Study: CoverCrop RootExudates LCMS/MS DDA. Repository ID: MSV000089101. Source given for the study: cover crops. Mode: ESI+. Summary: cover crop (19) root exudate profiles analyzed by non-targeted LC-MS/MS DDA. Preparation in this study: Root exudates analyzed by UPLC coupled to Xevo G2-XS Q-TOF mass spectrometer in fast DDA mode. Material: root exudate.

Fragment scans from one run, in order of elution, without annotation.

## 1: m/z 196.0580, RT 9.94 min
```
141.070 <3>
151.058 <3>
152.062 <38>
153.070 <100>
154.074 <5>
165.072 <9>
166.075 <3>
167.086 <42>
168.093 <13>
181.065 <8>
```

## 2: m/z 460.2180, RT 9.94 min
```
95.053 <40>
95.083 <37>
105.072 <61>
106.075 <56>
138.912 <27>
141.072 <28>
153.054 <37>
211.119 <31>
226.122 <48>
239.190 <44>
247.114 <30>
264.128 <30>
281.190 <70>
308.190 <42>
313.158 <31>
316.062 <33>
332.204 <30>
333.133 <74>
337.134 <64>
347.261 <29>
365.183 <54>
374.276 <30>
392.769 <38>
419.215 <52>
419.244 <53>
419.297 <47>
420.220 <100>
420.285 <29>
```

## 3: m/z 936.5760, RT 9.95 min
```
89.061 <2>
105.077 <3>
131.091 <2>
133.085 <4>
133.092 <7>
147.087 <2>
149.101 <2>
175.104 <3>
177.109 <3>
225.128 <8>
265.171 <4>
311.170 <2>
313.194 <2>
327.169 <1>
373.205 <2>
373.245 <2>
397.246 <2>
441.272 <1>
585.214 <1>
593.337 <2>
755.436 <2>
761.495 <2>
815.497 <3>
828.002 <1>
919.545 <22>
920.527 <3>
920.549 <6>
936.573 <100>
```

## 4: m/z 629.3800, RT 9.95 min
```
103.046 <16>
133.085 <17>
182.124 <17>
209.124 <36>
226.145 <16>
227.200 <29>
228.202 <23>
295.173 <20>
343.149 <14>
359.218 <37>
377.169 <25>
403.247 <19>
439.297 <13>
464.205 <15>
482.247 <20>
499.308 <18>
505.368 <15>
508.293 <13>
508.319 <18>
514.104 <15>
574.927 <18>
588.199 <15>
595.349 <37>
611.341 <17>
611.373 <100>
611.395 <50>
612.383 <44>
613.395 <14>
```

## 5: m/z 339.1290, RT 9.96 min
```
67.057 <21>
131.087 <22>
140.106 <22>
142.933 <61>
142.940 <40>
149.134 <24>
174.078 <24>
177.122 <36>
210.051 <25>
210.089 <36>
211.110 <22>
211.118 <28>
214.101 <24>
223.107 <21>
229.204 <55>
254.060 <25>
266.190 <27>
269.117 <100>
270.109 <25>
279.067 <22>
279.174 <39>
280.179 <58>
280.272 <29>
283.140 <34>
311.164 <22>
321.172 <23>
322.167 <29>
324.168 <49>
```

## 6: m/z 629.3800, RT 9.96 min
```
89.064 <55>
105.076 <19>
131.077 <24>
195.111 <27>
209.128 <36>
211.115 <28>
213.133 <23>
227.204 <61>
227.214 <47>
228.212 <21>
271.172 <23>
275.175 <22>
292.154 <34>
332.143 <20>
360.211 <23>
380.170 <21>
383.174 <20>
473.265 <32>
474.255 <29>
507.361 <30>
564.245 <26>
584.783 <37>
590.254 <28>
600.314 <54>
611.370 <78>
611.390 <100>
612.395 <48>
613.361 <23>
```

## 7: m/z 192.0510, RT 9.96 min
```
150.049 <3>
151.054 <100>
152.062 <12>
165.069 <3>
178.077 <27>
```

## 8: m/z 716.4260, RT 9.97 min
```
89.058 <15>
89.065 <11>
105.071 <47>
121.068 <11>
131.073 <11>
133.086 <100>
177.113 <48>
221.140 <9>
225.127 <34>
251.145 <10>
265.167 <9>
269.153 <35>
271.157 <12>
309.192 <13>
313.178 <15>
329.195 <9>
373.221 <23>
373.237 <15>
374.221 <15>
491.286 <15>
545.286 <18>
545.785 <22>
595.350 <71>
596.362 <12>
699.416 <33>
700.406 <21>
700.434 <15>
716.434 <31>
```

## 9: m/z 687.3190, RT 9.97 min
```
144.083 <5>
196.132 <3>
196.141 <3>
214.137 <11>
214.147 <7>
214.156 <5>
221.133 <3>
279.166 <3>
281.188 <3>
314.208 <3>
334.985 <3>
339.152 <18>
339.165 <25>
340.162 <7>
340.175 <4>
357.204 <3>
371.164 <100>
371.221 <3>
372.165 <5>
373.170 <4>
395.248 <4>
396.212 <3>
491.116 <3>
558.366 <3>
629.420 <4>
647.416 <3>
670.436 <7>
671.457 <4>
```

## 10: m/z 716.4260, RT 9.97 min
```
89.060 <64>
100.119 <20>
105.070 <66>
117.092 <14>
121.066 <17>
131.087 <17>
133.083 <83>
133.090 <56>
177.112 <51>
221.139 <12>
223.109 <19>
225.123 <25>
225.139 <38>
265.171 <19>
269.153 <21>
295.171 <18>
313.183 <20>
353.226 <14>
368.218 <17>
373.217 <38>
373.232 <17>
374.232 <21>
545.283 <12>
595.353 <100>
596.354 <23>
699.412 <81>
700.411 <54>
716.433 <47>
```

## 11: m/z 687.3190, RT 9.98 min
```
89.063 <2>
177.112 <3>
186.157 <2>
196.136 <7>
196.144 <4>
197.141 <2>
214.138 <6>
214.151 <13>
215.143 <3>
279.179 <3>
339.159 <27>
340.168 <5>
360.269 <2>
371.101 <3>
371.165 <100>
372.164 <4>
373.232 <2>
465.193 <3>
480.843 <5>
486.240 <4>
496.350 <2>
524.226 <3>
529.259 <4>
597.092 <3>
647.411 <3>
658.838 <3>
660.787 <2>
670.425 <11>
```

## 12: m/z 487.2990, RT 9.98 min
```
365.146 <100>
366.153 <2>
383.158 <4>
```

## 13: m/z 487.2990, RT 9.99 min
```
365.146 <100>
366.150 <2>
383.156 <4>
406.177 <3>
```

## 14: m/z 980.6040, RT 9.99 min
```
89.060 <1>
105.073 <2>
131.073 <1>
131.092 <1>
133.083 <2>
133.091 <3>
147.086 <1>
177.106 <1>
177.117 <1>
207.118 <1>
221.136 <1>
225.136 <1>
309.199 <1>
373.217 <1>
397.244 <1>
859.511 <1>
894.967 <1>
963.572 <10>
964.577 <7>
980.594 <100>
```

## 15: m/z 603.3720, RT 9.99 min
```
89.062 <40>
89.070 <25>
105.068 <100>
106.073 <30>
133.087 <36>
144.076 <27>
144.101 <28>
146.088 <21>
166.086 <18>
188.104 <25>
204.097 <17>
208.990 <21>
222.025 <19>
251.150 <37>
278.146 <28>
321.169 <26>
327.192 <20>
332.184 <21>
371.166 <33>
423.218 <23>
464.236 <26>
471.267 <41>
503.417 <27>
562.303 <21>
570.334 <27>
570.796 <23>
570.816 <41>
580.300 <26>
```

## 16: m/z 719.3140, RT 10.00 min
```
260.177 <6>
367.136 <7>
371.164 <100>
372.165 <14>
385.151 <10>
471.190 <6>
473.500 <5>
546.798 <7>
556.262 <8>
556.281 <7>
556.768 <7>
557.213 <7>
591.237 <9>
606.309 <6>
607.993 <9>
625.230 <11>
625.254 <22>
625.744 <10>
634.245 <5>
634.262 <16>
634.772 <6>
636.949 <11>
643.256 <8>
668.260 <12>
668.287 <7>
668.765 <12>
677.256 <9>
677.285 <20>
```

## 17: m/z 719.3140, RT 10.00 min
```
105.070 <3>
155.080 <4>
167.120 <3>
177.112 <6>
269.156 <4>
335.191 <3>
367.141 <4>
371.164 <100>
372.175 <12>
385.155 <4>
403.257 <3>
453.169 <5>
473.229 <3>
496.215 <5>
526.792 <9>
534.277 <3>
556.281 <18>
556.777 <7>
557.851 <3>
591.231 <7>
594.341 <3>
598.142 <3>
625.232 <6>
625.270 <9>
625.759 <4>
634.265 <6>
634.749 <6>
698.341 <4>
```

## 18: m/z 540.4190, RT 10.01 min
```
105.071 <95>
112.109 <31>
117.093 <49>
121.067 <100>
147.099 <32>
159.128 <36>
165.095 <36>
180.077 <31>
193.180 <35>
197.096 <38>
211.113 <42>
215.255 <28>
227.132 <30>
253.199 <28>
274.192 <29>
287.105 <31>
299.204 <30>
357.181 <38>
363.174 <28>
369.225 <54>
440.363 <31>
441.808 <77>
442.270 <30>
458.362 <44>
476.196 <75>
499.261 <33>
510.769 <49>
518.242 <36>
```

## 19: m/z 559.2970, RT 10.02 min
```
89.062 <5>
105.071 <100>
106.071 <4>
106.076 <4>
122.066 <3>
133.083 <5>
135.079 <3>
140.072 <3>
144.079 <5>
175.059 <3>
177.109 <5>
225.129 <4>
227.204 <3>
261.042 <3>
307.380 <5>
371.176 <4>
481.254 <3>
489.189 <3>
494.806 <3>
501.182 <5>
516.364 <3>
526.288 <4>
527.299 <4>
```

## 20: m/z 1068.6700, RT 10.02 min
```
105.068 <34>
117.097 <15>
133.084 <17>
134.093 <11>
177.114 <39>
221.141 <14>
261.139 <12>
353.230 <15>
357.209 <20>
373.213 <28>
397.234 <10>
417.237 <13>
442.278 <10>
688.386 <10>
720.332 <23>
750.457 <15>
820.031 <13>
884.111 <12>
898.491 <13>
901.024 <14>
905.897 <12>
957.317 <11>
1008.621 <12>
1051.513 <13>
1051.626 <100>
1052.609 <71>
1052.662 <14>
1060.406 <15>
```

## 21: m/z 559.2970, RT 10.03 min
```
105.068 <47>
105.074 <100>
106.074 <21>
133.085 <14>
147.088 <7>
166.084 <10>
175.105 <9>
217.118 <9>
219.135 <8>
235.135 <11>
261.132 <10>
287.150 <8>
300.173 <21>
330.021 <8>
343.828 <7>
371.159 <15>
373.222 <9>
374.205 <9>
381.225 <7>
396.220 <10>
422.190 <7>
425.237 <7>
436.220 <8>
488.388 <6>
519.847 <10>
526.278 <6>
529.804 <7>
559.300 <60>
```

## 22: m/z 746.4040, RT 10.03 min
```
124.092 <1>
746.412 <100>
```

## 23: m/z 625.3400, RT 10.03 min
```
89.061 <16>
103.061 <7>
105.067 <28>
105.073 <22>
107.058 <6>
144.071 <6>
144.082 <6>
166.088 <11>
177.113 <9>
188.100 <5>
209.140 <6>
212.116 <6>
225.122 <11>
227.126 <8>
234.137 <9>
278.153 <8>
352.191 <6>
354.137 <9>
464.306 <7>
478.236 <7>
483.360 <20>
483.379 <15>
484.371 <100>
485.394 <14>
516.273 <6>
592.325 <8>
592.825 <12>
625.344 <37>
```

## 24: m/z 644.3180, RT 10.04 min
```
102.065 <9>
103.056 <5>
105.071 <28>
121.069 <14>
133.082 <26>
133.096 <11>
153.068 <5>
192.116 <6>
228.204 <6>
228.785 <5>
243.151 <6>
251.147 <6>
277.103 <6>
296.241 <5>
315.190 <5>
318.704 <6>
327.154 <6>
460.283 <7>
486.428 <6>
565.220 <5>
572.323 <6>
604.317 <7>
614.331 <10>
614.831 <8>
622.316 <31>
627.290 <6>
628.472 <5>
644.319 <100>
```

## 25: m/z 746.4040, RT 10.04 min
```
133.087 <1>
227.202 <3>
228.206 <1>
729.486 <1>
746.412 <100>
```

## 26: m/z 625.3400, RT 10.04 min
```
89.061 <4>
105.067 <8>
105.080 <5>
133.094 <4>
137.058 <3>
144.082 <6>
171.102 <2>
211.122 <2>
225.135 <2>
239.123 <4>
251.133 <4>
308.163 <2>
313.209 <5>
318.207 <2>
321.181 <3>
434.131 <3>
474.706 <3>
483.376 <22>
484.372 <100>
485.375 <14>
485.400 <2>
543.054 <3>
544.561 <5>
592.341 <7>
```

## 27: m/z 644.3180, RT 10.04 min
```
89.058 <11>
105.070 <25>
144.076 <8>
177.117 <26>
203.118 <14>
225.133 <5>
229.209 <5>
231.182 <5>
240.224 <5>
269.166 <6>
367.142 <6>
372.208 <5>
459.238 <5>
507.281 <6>
535.282 <6>
557.248 <7>
557.400 <7>
559.321 <6>
603.294 <8>
603.322 <7>
603.391 <7>
609.472 <7>
615.337 <9>
622.313 <33>
626.466 <7>
627.484 <6>
638.334 <5>
644.319 <100>
```

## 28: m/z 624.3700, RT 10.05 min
```
171.100 <7>
171.106 <3>
227.127 <6>
483.368 <100>
484.372 <28>
624.370 <5>
```

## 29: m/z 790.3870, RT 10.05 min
```
105.071 <7>
115.075 <7>
117.091 <27>
117.099 <11>
175.133 <42>
177.123 <7>
221.142 <7>
227.203 <68>
228.205 <11>
228.214 <6>
233.170 <18>
233.183 <7>
291.219 <16>
305.200 <5>
349.250 <8>
349.264 <9>
407.298 <8>
443.203 <100>
443.263 <6>
542.405 <6>
571.139 <7>
615.304 <7>
714.028 <6>
768.448 <6>
773.529 <6>
773.559 <9>
774.540 <6>
774.569 <6>
```

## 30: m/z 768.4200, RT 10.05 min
```
133.085 <1>
169.087 <2>
184.115 <2>
211.113 <1>
231.100 <1>
251.083 <1>
371.150 <2>
375.213 <1>
421.336 <1>
535.793 <1>
564.296 <1>
592.327 <1>
599.016 <2>
626.810 <2>
630.417 <1>
644.340 <1>
653.387 <1>
658.984 <1>
666.311 <1>
703.890 <1>
705.370 <1>
709.336 <2>
718.985 <1>
727.344 <1>
727.421 <2>
728.467 <1>
752.370 <2>
768.428 <100>
```

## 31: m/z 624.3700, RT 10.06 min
```
144.076 <3>
171.098 <2>
227.133 <5>
483.366 <100>
483.394 <4>
484.357 <10>
484.374 <33>
624.375 <16>
```

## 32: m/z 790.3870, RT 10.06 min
```
59.052 <6>
115.083 <8>
117.093 <35>
133.086 <13>
175.135 <25>
177.111 <6>
227.201 <100>
228.195 <7>
228.203 <9>
228.216 <10>
233.183 <26>
265.161 <4>
273.214 <8>
291.230 <9>
359.279 <4>
359.290 <4>
407.301 <5>
443.195 <45>
443.210 <97>
465.352 <4>
544.255 <4>
545.333 <4>
733.346 <5>
744.419 <6>
773.550 <5>
774.534 <5>
774.555 <7>
790.395 <6>
```

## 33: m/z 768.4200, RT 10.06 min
```
59.050 <4>
176.100 <3>
188.030 <2>
211.111 <2>
249.182 <3>
311.193 <2>
373.118 <2>
461.119 <3>
491.238 <3>
505.233 <2>
559.387 <3>
569.875 <4>
591.310 <4>
595.279 <3>
622.298 <2>
625.381 <2>
652.705 <2>
669.282 <5>
681.329 <3>
697.416 <2>
704.069 <3>
723.394 <5>
723.417 <6>
728.270 <2>
728.372 <4>
734.449 <4>
765.071 <3>
768.428 <100>
```

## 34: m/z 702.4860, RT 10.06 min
```
89.060 <4>
133.083 <3>
133.091 <6>
227.202 <100>
228.204 <13>
228.218 <2>
265.170 <2>
271.228 <3>
271.240 <3>
498.800 <2>
686.485 <2>
702.486 <3>
```

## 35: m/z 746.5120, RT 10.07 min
```
133.086 <4>
177.110 <2>
227.202 <100>
228.200 <8>
228.210 <4>
271.228 <3>
271.242 <2>
353.233 <2>
729.500 <5>
730.519 <3>
746.518 <12>
```

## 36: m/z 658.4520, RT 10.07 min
```
83.086 <9>
133.087 <23>
177.113 <12>
193.089 <8>
227.201 <100>
227.215 <21>
228.208 <21>
233.156 <9>
245.184 <8>
271.226 <9>
271.237 <8>
305.204 <10>
321.152 <14>
369.800 <13>
372.168 <12>
421.328 <11>
431.255 <23>
459.397 <11>
471.338 <10>
492.278 <11>
505.894 <11>
528.430 <9>
543.313 <9>
588.386 <10>
615.336 <10>
629.359 <10>
640.367 <14>
649.370 <11>
```

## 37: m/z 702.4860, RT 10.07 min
```
89.066 <4>
133.081 <2>
177.117 <7>
227.202 <100>
228.204 <12>
271.233 <3>
309.193 <2>
355.184 <2>
371.154 <2>
421.118 <5>
536.360 <2>
581.457 <2>
661.373 <2>
685.498 <4>
702.484 <16>
```

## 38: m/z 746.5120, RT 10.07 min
```
89.063 <4>
105.080 <3>
133.080 <3>
133.090 <3>
227.202 <100>
228.203 <8>
271.226 <3>
309.197 <2>
359.271 <2>
360.279 <2>
729.498 <7>
730.513 <2>
```

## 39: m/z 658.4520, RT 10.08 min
```
133.085 <33>
157.097 <64>
214.098 <29>
214.146 <100>
227.204 <36>
294.175 <31>
298.184 <36>
335.132 <60>
357.224 <38>
362.196 <29>
392.174 <46>
398.253 <30>
400.243 <29>
445.299 <41>
473.259 <31>
487.308 <32>
497.294 <33>
512.856 <30>
532.265 <41>
541.391 <40>
550.752 <32>
559.235 <60>
613.384 <95>
613.421 <33>
614.389 <54>
642.122 <30>
645.982 <41>
650.330 <45>
```

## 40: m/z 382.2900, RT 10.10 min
```
71.080 <4>
81.072 <15>
100.108 <4>
100.116 <4>
113.141 <4>
145.064 <4>
145.108 <4>
152.143 <18>
163.160 <4>
166.158 <9>
166.170 <6>
167.161 <4>
180.173 <12>
180.181 <7>
181.091 <4>
185.131 <4>
189.127 <4>
190.169 <3>
219.211 <4>
236.241 <38>
237.245 <5>
246.215 <5>
246.226 <4>
250.115 <4>
264.232 <100>
265.242 <9>
327.141 <6>
341.213 <5>
```

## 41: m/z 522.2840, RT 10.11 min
```
130.043 <19>
241.079 <20>
271.139 <20>
307.169 <50>
307.181 <22>
317.150 <28>
321.185 <29>
331.169 <19>
335.166 <100>
349.173 <40>
349.187 <46>
350.163 <24>
353.210 <43>
359.190 <19>
363.155 <25>
367.190 <25>
367.201 <50>
377.174 <51>
381.204 <55>
391.192 <51>
399.220 <21>
413.229 <45>
441.226 <59>
441.252 <40>
442.225 <23>
466.300 <22>
481.363 <37>
504.353 <29>
```

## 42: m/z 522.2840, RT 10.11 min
```
165.095 <32>
235.159 <32>
279.181 <58>
289.166 <96>
317.155 <35>
321.194 <53>
321.217 <28>
331.166 <23>
335.169 <100>
339.203 <63>
349.177 <46>
353.206 <27>
363.164 <32>
363.200 <25>
364.200 <26>
367.189 <81>
368.209 <29>
371.169 <39>
377.178 <56>
377.197 <24>
381.203 <78>
395.189 <26>
399.219 <36>
409.203 <60>
413.231 <28>
441.231 <57>
442.229 <36>
481.321 <40>
```

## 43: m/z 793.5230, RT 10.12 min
```
216.139 <1>
275.096 <1>
321.155 <1>
343.158 <1>
360.056 <1>
376.234 <1>
387.134 <1>
389.235 <1>
413.219 <1>
416.224 <1>
445.191 <1>
445.241 <1>
467.220 <1>
480.157 <1>
496.238 <1>
500.018 <1>
613.353 <1>
619.235 <1>
619.676 <1>
670.021 <1>
690.348 <1>
713.317 <5>
732.432 <1>
735.360 <1>
753.494 <1>
754.301 <1>
776.397 <1>
793.534 <100>
```

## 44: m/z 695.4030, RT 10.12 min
```
59.054 <24>
133.086 <40>
182.159 <31>
231.146 <100>
240.879 <47>
243.156 <31>
275.216 <39>
313.190 <30>
329.186 <23>
362.269 <35>
371.165 <39>
381.193 <29>
394.198 <35>
483.250 <58>
491.693 <25>
524.283 <24>
545.279 <45>
566.289 <45>
590.001 <29>
601.340 <33>
616.394 <28>
636.310 <48>
650.171 <24>
650.339 <36>
651.439 <37>
655.267 <24>
677.374 <55>
686.408 <29>
```

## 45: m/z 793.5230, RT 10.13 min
```
133.079 <1>
187.123 <2>
281.191 <1>
410.123 <1>
446.257 <1>
466.246 <1>
467.205 <2>
467.218 <1>
472.203 <1>
506.214 <1>
581.709 <1>
609.792 <1>
619.860 <1>
620.842 <1>
630.733 <1>
642.804 <1>
643.287 <1>
711.318 <1>
713.312 <3>
713.338 <1>
736.301 <1>
750.872 <1>
762.365 <1>
775.068 <1>
776.142 <1>
788.361 <1>
788.405 <1>
793.530 <100>
```

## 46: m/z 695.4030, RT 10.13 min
```
211.113 <23>
281.199 <15>
291.170 <11>
306.228 <8>
317.209 <10>
324.159 <17>
326.132 <9>
357.242 <8>
371.170 <13>
377.015 <8>
379.201 <8>
408.340 <8>
483.241 <9>
499.355 <14>
519.257 <8>
523.720 <13>
539.121 <20>
549.591 <8>
586.057 <14>
588.000 <15>
610.374 <17>
654.408 <14>
655.159 <11>
655.371 <8>
676.408 <8>
683.471 <12>
690.827 <9>
695.401 <100>
```

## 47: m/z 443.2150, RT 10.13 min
```
142.061 <36>
149.028 <37>
164.159 <73>
183.101 <100>
204.194 <44>
213.168 <33>
225.090 <60>
233.152 <37>
243.089 <48>
245.152 <36>
245.212 <37>
276.111 <51>
278.103 <53>
287.110 <64>
299.210 <39>
310.172 <49>
313.101 <41>
313.118 <85>
323.134 <51>
331.103 <49>
331.246 <48>
352.168 <76>
395.315 <75>
401.296 <33>
425.238 <39>
425.281 <36>
426.226 <40>
426.242 <33>
```

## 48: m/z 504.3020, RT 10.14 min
```
113.060 <10>
120.054 <15>
125.059 <8>
207.120 <13>
235.062 <8>
271.137 <10>
273.111 <9>
292.125 <8>
297.003 <10>
311.013 <8>
324.323 <10>
327.144 <10>
341.072 <13>
373.241 <11>
379.097 <9>
381.122 <46>
382.118 <14>
383.100 <22>
383.120 <100>
393.676 <16>
422.137 <15>
423.104 <15>
423.147 <20>
424.144 <34>
453.211 <16>
463.285 <10>
468.287 <9>
487.342 <9>
```

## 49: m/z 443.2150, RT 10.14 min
```
81.034 <100>
91.056 <43>
131.070 <73>
139.011 <55>
156.080 <67>
166.101 <53>
167.104 <41>
177.094 <51>
183.096 <98>
222.149 <59>
269.189 <49>
289.207 <96>
331.121 <51>
331.207 <43>
364.108 <53>
375.268 <67>
379.309 <57>
385.857 <45>
387.229 <55>
395.306 <65>
400.248 <49>
402.200 <51>
403.086 <49>
403.177 <45>
403.228 <47>
403.268 <49>
414.345 <49>
426.091 <49>
```

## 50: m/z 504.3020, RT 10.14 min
```
57.070 <15>
136.990 <14>
222.099 <25>
233.094 <21>
246.128 <14>
307.145 <14>
307.172 <26>
319.241 <20>
331.179 <18>
335.194 <15>
378.124 <15>
379.346 <16>
380.127 <14>
381.106 <13>
381.122 <77>
381.139 <17>
383.114 <44>
383.129 <25>
405.333 <17>
413.246 <46>
417.356 <14>
422.145 <20>
422.160 <34>
423.129 <20>
424.147 <100>
443.243 <13>
466.264 <14>
469.352 <17>
```

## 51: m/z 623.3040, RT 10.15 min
```
211.111 <100>
211.119 <35>
212.105 <3>
212.118 <7>
236.111 <2>
275.121 <3>
279.190 <4>
284.272 <4>
297.190 <25>
298.195 <3>
327.134 <5>
328.152 <2>
336.930 <2>
339.124 <7>
340.116 <2>
342.191 <3>
377.229 <3>
381.698 <7>
451.230 <3>
457.232 <2>
483.379 <2>
541.288 <3>
574.830 <2>
581.358 <2>
588.348 <2>
597.008 <3>
605.446 <2>
```
